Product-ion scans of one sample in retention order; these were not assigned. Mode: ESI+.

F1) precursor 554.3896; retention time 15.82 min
x: [326.1642,413.3793,491.4212,496.3954,509.4273,536.2968,537.4783]
abundance: [469,860,773,9999,1885,1092,529]

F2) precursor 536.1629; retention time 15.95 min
x: [104.1065,149.0441,167.0545,184.0725,221.0831,223.0624,239.0936,281.0499,299.0604,326.9641,341.0165,344.9746,359.0271,415.0347]
abundance: [861,5302,1238,485,1092,1025,656,7592,9999,586,1057,2160,1277,4321]

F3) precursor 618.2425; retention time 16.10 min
x: [184.1013,225.8817,273.1262,288.9266,305.9169,344.0579,345.9727,477.4462,478.3261,500.3039,516.4493,555.4761,558.3682,559.2432,573.4802,574.4092,600.2371,601.3088]
abundance: [459,5283,696,464,1463,420,701,610,6523,491,685,633,827,638,1095,9999,6069,1448]

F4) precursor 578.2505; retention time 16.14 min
x: [321.9586,437.2376,488.2502,518.3242,520.3488,560.2209,561.6056]
abundance: [5102,686,1178,1201,655,9999,435]

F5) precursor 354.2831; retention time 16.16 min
x: [103.0748,175.1057,309.3123,337.2735]
abundance: [9999,6928,571,3264]

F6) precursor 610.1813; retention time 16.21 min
x: [149.0440,184.0722,221.0830,239.0935,281.0497,285.0082,299.0602,344.9751,355.0679,400.9826,415.0345,418.9943,425.3239]
abundance: [1565,1498,2624,1300,1391,2976,2054,477,9999,1221,1016,613,553]

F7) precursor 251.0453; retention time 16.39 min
x: [117.0088,137.1639,175.1935,177.1972,191.1923,193.0374,205.1956,207.0934,209.2056,215.2370,223.1868,233.1763]
abundance: [1689,500,2876,1144,956,1041,1516,1809,1067,2059,604,9999]

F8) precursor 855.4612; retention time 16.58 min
x: [614.2192,670.2327,670.9562,726.2599,837.6039]
abundance: [1858,8080,478,9999,706]

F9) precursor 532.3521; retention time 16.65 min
x: [391.3399,431.2530,487.3194]
abundance: [1396,2221,9999]

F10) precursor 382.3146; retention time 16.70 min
x: [103.0907,175.0804,201.1467,283.3267,308.3055,319.2728,322.1822,324.1203,337.1714,338.1310,339.1824,346.2821,347.3055,364.2957,365.3379]
abundance: [8603,3859,405,449,480,814,1795,864,2734,754,680,629,840,9999,2514]

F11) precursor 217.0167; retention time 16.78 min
x: [123.0821,155.0494,156.9806,158.0251,171.0405,173.0955,175.1006,175.9821,189.0920,199.0718,199.9120]
abundance: [446,3344,5717,1445,463,5366,1496,5248,1028,9999,545]

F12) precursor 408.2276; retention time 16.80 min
x: [251.0157,345.2444,363.1503,390.2544,391.2707]
abundance: [4013,503,9999,1268,450]

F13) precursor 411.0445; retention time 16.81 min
x: [217.0168,327.0766]
abundance: [9999,848]

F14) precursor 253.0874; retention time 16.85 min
x: [111.1274,123.1134,135.0373,165.2020,169.0778,175.0841,179.1942,193.1707,195.0841,197.1949,207.1686,211.0442,217.2366,225.2364,235.1857]
abundance: [502,411,457,680,673,413,406,931,1130,992,1337,3969,1597,430,9999]

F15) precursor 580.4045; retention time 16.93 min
x: [184.0251,184.7921,364.3532,433.2870,439.3546,451.3475,475.4095,482.5037,517.4838,522.5057,524.3178,535.3430,562.3916,563.5125]
abundance: [9999,487,774,1297,2522,749,468,1074,983,2649,2673,3586,3735,607]

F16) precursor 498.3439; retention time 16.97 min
x: [184.0114,184.9627,185.9937,435.3270,437.2635,453.3181,480.3492,481.2191]
abundance: [1293,566,578,1493,947,857,9999,1106]

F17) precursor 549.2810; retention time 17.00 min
x: [184.1026,185.0345,195.0201,237.2402,435.3849,444.4202,451.4818,485.6659,486.4332,488.1517,489.3514,491.1815,504.4563,513.3738,514.3839,530.7335,531.4722,532.5270,541.0742]
abundance: [3330,623,475,557,485,420,944,576,663,461,593,800,1225,750,621,1367,9999,1101,743]

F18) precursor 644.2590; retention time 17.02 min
x: [226.0037,504.4084,585.3385,599.2261,600.5035,626.3451,627.3318]
abundance: [746,1483,1025,482,4052,9999,1708]

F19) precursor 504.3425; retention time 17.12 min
x: [363.3181,441.3059,445.3199,446.2903,459.2704,486.3498,487.3458]
abundance: [1264,455,9999,1218,589,3927,4890]

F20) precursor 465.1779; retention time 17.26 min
x: [212.9839,258.9557,387.2474,409.1176,419.3487,420.2833,433.2695,447.3606,448.1613]
abundance: [2276,9999,446,3859,402,1047,729,1316,784]

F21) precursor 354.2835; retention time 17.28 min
x: [103.0739,175.1030,336.3530,337.2611]
abundance: [9999,6728,1165,3484]

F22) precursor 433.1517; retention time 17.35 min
x: [215.1174,223.0720,244.9746,271.1814,279.0819,321.0023,322.9229,335.1866,377.1211]
abundance: [925,478,705,1434,2780,2632,411,9999,8993]

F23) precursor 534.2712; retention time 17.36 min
x: [433.1296,433.7626,478.2151,488.4568,489.2475]
abundance: [9999,444,3130,425,1203]

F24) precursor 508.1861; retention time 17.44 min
x: [149.0440,223.0620,281.0492,297.0796,299.0605,308.2977,355.0677,367.2824]
abundance: [548,4279,1678,685,2529,409,2323,9999]

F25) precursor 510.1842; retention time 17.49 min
x: [148.9939,184.0798,223.0409,225.0335,297.0547,299.0641,371.1203,372.1209,373.1098,446.3067,447.1400,465.0041,465.7754,492.4073]
abundance: [719,947,624,776,735,1262,566,527,3115,481,6821,9999,442,1838]

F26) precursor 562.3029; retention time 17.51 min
x: [193.1176,215.1766,313.2958,337.3383,359.0966,368.3091,376.0944,390.4745,421.4259,433.3253,441.2678,462.7579,474.7155,475.3900,483.5139,488.3000,499.3557,501.3734,502.4050,503.3853,504.4378,506.2981,517.3682,519.6624,526.5348,544.2702,545.2416,546.4539]
abundance: [614,641,862,556,566,555,556,1423,1319,1854,613,1659,715,666,612,630,2588,1237,3174,6367,2878,1638,2614,861,1238,9999,2622,668]

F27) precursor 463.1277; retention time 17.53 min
x: [297.1732,400.3501,403.3396,405.2122,418.3089,419.3551,420.4310,444.4449,445.5018,446.1727]
abundance: [2137,569,990,407,504,1319,991,2553,4440,9999]

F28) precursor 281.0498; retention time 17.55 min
x: [123.1108,151.1580,163.1005,169.1130,193.1727,205.1920,221.1780,223.0403,235.0537,239.1411,245.1872,246.2143,253.2183,263.1657,264.1967]
abundance: [556,446,438,559,482,447,1601,517,1009,414,3098,612,445,9999,2949]

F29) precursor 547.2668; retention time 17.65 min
x: [184.0922,185.0396,313.3099,355.2713,362.3218,441.4124,442.3595,460.2944,484.4018,486.8902,488.4635,489.3349,491.2518,501.6875,502.4156,503.3940,504.4596,511.1688,528.3632,529.4188,530.4121]
abundance: [1399,435,438,431,558,518,497,684,1355,841,462,510,2807,548,1514,627,402,613,2424,9999,3999]

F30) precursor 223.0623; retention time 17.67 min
x: [176.9989,187.1523,205.1642,206.9795,208.9919]
abundance: [2146,413,2295,9999,416]

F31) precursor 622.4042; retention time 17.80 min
x: [184.0315,496.3867,604.4108,605.3407]
abundance: [9999,1997,1197,618]

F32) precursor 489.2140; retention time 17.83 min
x: [99.9470,114.1497,117.0099,132.9150,147.0196,163.9853,239.7275,247.8916,308.1476,317.2789,321.0270,361.0266,364.7840,367.6524,377.0893,398.4766,433.1513,489.2137]
abundance: [365,411,614,390,1385,373,379,383,420,410,6332,431,394,371,8959,417,5961,9999]

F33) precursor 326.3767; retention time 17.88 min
x: [163.1725,175.0453,183.1661,226.1119,239.1825,242.1554,250.9798,252.0945,263.2848,266.1871,267.2325,281.2503,284.2693,285.0692,291.1885,298.2989,308.2244,309.2172]
abundance: [641,975,734,518,514,562,9999,1124,547,407,1205,2697,1606,789,746,547,4382,3087]

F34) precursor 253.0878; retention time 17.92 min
x: [109.1379,137.1360,153.1641,168.9808,175.1600,179.0573,193.0612,194.9458,207.1936,210.9653,211.8152,217.1845,225.1530,235.1386,236.0604]
abundance: [493,1006,498,424,671,613,1546,2785,1277,6513,530,2195,795,9999,546]

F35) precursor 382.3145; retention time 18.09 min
x: [103.0597,175.0947,319.3396,322.2108,336.2186,337.2653,346.2035,347.3608,364.3609,365.3375]
abundance: [9999,6108,464,424,511,3349,922,421,5522,1819]

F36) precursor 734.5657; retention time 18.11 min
x: [184.0045,184.9883,549.5880,699.4956,716.4644]
abundance: [9999,535,1811,1659,1334]

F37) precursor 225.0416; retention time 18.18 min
x: [111.0558,113.0876,147.1562,149.0759,151.1870,165.1640,179.1410,183.0813,189.1332,190.0309,197.2206,207.0988,207.9910,208.9799]
abundance: [513,625,403,418,505,778,1412,1993,1432,403,958,8051,1121,9999]

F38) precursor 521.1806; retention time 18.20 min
x: [137.1653,184.0661,313.3860,314.3288,339.1494,349.3028,422.3535,433.4212,447.3646,457.2834,458.2807,459.3834,461.4099,463.0775,471.2032,475.4319,476.4693,477.4585,484.7371,485.5533,488.5033,489.4239,493.3159,502.5285,503.4096,504.3758,505.2462,512.9030]
abundance: [484,2496,1031,922,506,608,487,657,578,737,741,714,1383,1417,508,2418,2074,648,573,1269,893,832,499,9999,9472,2986,1418,622]

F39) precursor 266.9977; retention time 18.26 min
x: [95.1119,111.1000,123.1272,141.0667,169.0795,193.1140,207.1364,209.1446,211.1123,221.2018,231.2305,248.2171,249.1392,250.1304]
abundance: [435,412,671,425,1488,622,1332,725,2220,984,1792,840,9999,1376]

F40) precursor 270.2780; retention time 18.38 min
x: [158.1332,238.2425,252.1864,253.1564]
abundance: [9999,1509,6982,4216]

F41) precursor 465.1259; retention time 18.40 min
x: [113.1135,171.0916,255.2384,257.0568,257.9873,259.0391,283.2560,308.3172,343.4208,363.2902,377.2248,387.2457,401.3559,405.2983,407.3830,409.1853,419.4380,420.3599,421.4031,429.3530,433.2259,446.3702,447.3792,448.1658]
abundance: [529,575,742,3527,1518,3195,423,464,570,516,680,5839,610,1542,521,9335,2104,3842,594,616,9999,2012,3686,2888]

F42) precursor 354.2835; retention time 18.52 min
x: [103.0486,175.0408,309.1842,336.2649,337.2215]
abundance: [9999,7377,682,1158,4106]

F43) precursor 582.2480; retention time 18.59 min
x: [244.9963,321.0274,377.0898,433.1519]
abundance: [818,1833,6664,9999]

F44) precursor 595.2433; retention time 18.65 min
x: [183.9910,185.0658,194.9981,209.1302,365.2611,450.2447,454.2808,465.5540,474.3535,483.3026,495.3614,496.3000,517.5129,519.2485,521.4330,531.5339,532.4539,534.9168,535.8906,537.4023,549.4506,550.4480,551.1959,559.0018,576.7495,577.4933,578.4255,585.3301]
abundance: [6420,1316,1389,1249,1176,1198,5932,1286,1531,1212,2451,2448,1213,1749,1119,1283,1224,4006,1098,1429,1960,2298,1192,1211,4841,9999,3318,1073]

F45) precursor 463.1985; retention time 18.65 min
x: [161.0355,163.0511,165.0668,177.0667,179.0459,193.0614,197.0563,211.0718,243.0172,257.0326,463.1961]
abundance: [1918,3374,695,2126,1498,5317,520,1127,556,9999,1723]

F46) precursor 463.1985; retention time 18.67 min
x: [193.0647,243.0422,256.9776,297.1240,407.1982,418.3734,419.2979,420.3214,444.3989,445.3737,446.1287]
abundance: [713,411,9999,865,828,415,736,404,564,2527,5039]

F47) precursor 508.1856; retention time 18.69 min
x: [149.0454,167.0369,223.0630,297.1412,307.1949,366.3369,367.2837,371.0430,421.3285,445.1079,446.0709,447.2332,448.3610,450.3749,452.1925,462.4906,463.1557,489.2917,490.3637,491.3197]
abundance: [1106,516,1733,1706,731,441,1894,4289,1914,9579,908,445,769,431,422,2749,9999,1516,3867,1161]

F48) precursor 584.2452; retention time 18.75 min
x: [244.9963,321.0273,377.0897,378.0928,379.0950,433.1517,434.1548,435.1579]
abundance: [1000,1850,6943,433,567,9999,481,1202]

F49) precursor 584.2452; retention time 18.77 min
x: [433.1842,434.1775,435.1847,539.1844,567.5065]
abundance: [9999,858,1053,2145,669]

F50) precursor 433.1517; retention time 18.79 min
x: [244.9536,320.9507,322.9925,377.0622,377.9768,415.2779]
abundance: [908,2447,1208,9999,508,962]

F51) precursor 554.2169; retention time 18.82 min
x: [195.1116,203.1446,295.2166,314.9975,335.1688,352.1176,365.3581,433.2480,455.3131,473.5473,480.4201,490.8306,491.4820,493.6917,494.3744,496.4279,508.5664,509.4586,518.3052,519.5016,522.3928,535.8338,536.5028,537.3857]
abundance: [511,441,492,438,611,478,554,964,515,872,622,684,3523,463,1904,947,771,5551,954,474,663,1376,4482,9999]

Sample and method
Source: Mus musculus
MS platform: LTQ Orbitrap Velos Pro
Preparation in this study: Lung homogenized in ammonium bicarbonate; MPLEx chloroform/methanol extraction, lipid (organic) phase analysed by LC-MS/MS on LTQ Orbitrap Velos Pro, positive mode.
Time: 1 days
Method: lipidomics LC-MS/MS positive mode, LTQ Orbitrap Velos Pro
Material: lung
Data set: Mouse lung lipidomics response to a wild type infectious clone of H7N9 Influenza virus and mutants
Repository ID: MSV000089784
